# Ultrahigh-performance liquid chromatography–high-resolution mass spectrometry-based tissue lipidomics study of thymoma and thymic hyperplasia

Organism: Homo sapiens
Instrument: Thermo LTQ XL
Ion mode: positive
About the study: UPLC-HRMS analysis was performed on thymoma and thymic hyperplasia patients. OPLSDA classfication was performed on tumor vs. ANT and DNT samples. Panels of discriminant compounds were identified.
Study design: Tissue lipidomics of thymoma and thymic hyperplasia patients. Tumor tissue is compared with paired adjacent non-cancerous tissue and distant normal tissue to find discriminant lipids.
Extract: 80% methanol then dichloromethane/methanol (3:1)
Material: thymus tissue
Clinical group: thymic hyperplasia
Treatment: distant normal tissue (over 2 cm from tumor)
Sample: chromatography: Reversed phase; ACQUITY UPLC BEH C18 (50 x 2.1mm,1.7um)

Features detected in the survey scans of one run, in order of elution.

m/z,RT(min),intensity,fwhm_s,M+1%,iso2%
913.767,15.34,7.2e3,35,-,-
504.478,15.34,5.2e3,8,-,-
910.735,15.34,4.6e3,16,-,-
187.047,15.34,4.2e3,4,-,-
907.694,15.34,3.4e3,8,-,-
384.332,15.35,1.2e4,7,-,-
939.762,15.35,5.1e3,43,-,-
176.092,15.35,3.7e3,9,-,-
220.935,15.35,3.3e3,5,-,-
330.264,15.35,3.3e3,18,-,-
905.762,15.37,3.2e4,31,-,-
198.130,15.37,1.5e4,14,-,-
848.289,15.37,1.0e4,13,59,-
935.729,15.37,9.8e3,29,-,-
429.393,15.37,6.3e3,22,-,-
615.742,15.37,4.8e3,29,-,-
1055.966,15.37,4.7e3,4,-,-
690.784,15.37,4.4e3,5,-,-
755.659,15.37,4.3e3,14,-,-
848.733,15.37,4.0e3,13,-,-
241.562,15.37,3.8e3,14,-,-
220.039,15.37,3.7e3,36,-,-
158.118,15.37,3.6e3,5,-,-
672.626,15.39,2.0e4,8,47,-
632.633,15.39,1.1e4,7,56,-
981.278,15.39,9.9e3,10,76,-
980.276,15.39,9.8e3,9,-,-
959.808,15.39,7.1e3,38,-,-
813.657,15.39,5.2e3,24,-,-
1146.345,15.39,4.6e3,14,80,-
909.714,15.40,1.9e4,37,-,-
843.729,15.40,1.3e4,12,-,-
925.687,15.40,9.8e3,23,-,-
695.700,15.40,8.9e3,8,47,-
615.574,15.40,7.9e3,67,-,-
949.708,15.40,4.0e3,7,-,-
1033.987,15.40,3.5e3,5,-,-
286.238,15.40,3.4e3,6,-,-
301.126,15.40,3.3e3,12,-,-
919.740,15.42,1.1e4,37,-,-
